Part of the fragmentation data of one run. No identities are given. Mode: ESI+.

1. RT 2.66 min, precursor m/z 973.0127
strong (>30%): 637.304 638.307
medium (5-30%): 654.331 581.242 655.334 582.246
weak (<5%): 525.180

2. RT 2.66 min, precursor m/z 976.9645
strong (>30%): 976.958 637.300 638.299
medium (5-30%): 659.274 660.284 639.315 661.279 640.311 661.296 654.331 582.236 581.238 637.342 967.936

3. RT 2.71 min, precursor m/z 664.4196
strong (>30%): 664.418
medium (5-30%): 184.074
weak (<5%): 662.314 125.000

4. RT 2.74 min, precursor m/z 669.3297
strong (>30%): 669.326
medium (5-30%): 613.264 369.184 557.207 441.982
weak (<5%): 440.974 633.149 617.993 83.052 283.115 227.046 613.242 184.071

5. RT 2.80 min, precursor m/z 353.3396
strong (>30%): 232.984 293.005 353.340
medium (5-30%): 146.873 148.889 293.028 195.035 250.996 311.022 270.148 84.083 293.204
weak (<5%): 270.101 233.988

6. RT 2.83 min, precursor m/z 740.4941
strong (>30%): 740.492
medium (5-30%): 546.369
weak (<5%): 59.066 545.421 680.438 655.412 546.418 184.078 709.625

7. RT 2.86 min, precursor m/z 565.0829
strong (>30%): 371.055
medium (5-30%): 195.036 329.007 565.080 310.996
weak (<5%): 116.969 353.039

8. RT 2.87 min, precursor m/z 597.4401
strong (>30%): 597.446
medium (5-30%): 404.360 455.141
weak (<5%): 403.354 281.248 401.205 561.487 537.215 195.033 59.066 138.062 59.077

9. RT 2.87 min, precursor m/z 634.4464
strong (>30%): 634.442 499.145
medium (5-30%): 498.145 356.214 492.210 355.220 353.202 543.154 59.064
weak (<5%): 104.110 299.139 184.070

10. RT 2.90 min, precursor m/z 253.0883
strong (>30%): 195.036 116.969 59.064
medium (5-30%): 253.088 134.978
weak (<5%): 88.939 114.953 152.987

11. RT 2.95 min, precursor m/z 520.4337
strong (>30%): 520.440 184.072 503.405
medium (5-30%): 240.164 485.392 399.975 279.231 173.135 479.192 223.165 207.198 195.037

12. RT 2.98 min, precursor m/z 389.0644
strong (>30%): 195.036 116.969
medium (5-30%): 371.054 389.065
weak (<5%): 134.979 152.989

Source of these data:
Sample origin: Homo sapiens
Run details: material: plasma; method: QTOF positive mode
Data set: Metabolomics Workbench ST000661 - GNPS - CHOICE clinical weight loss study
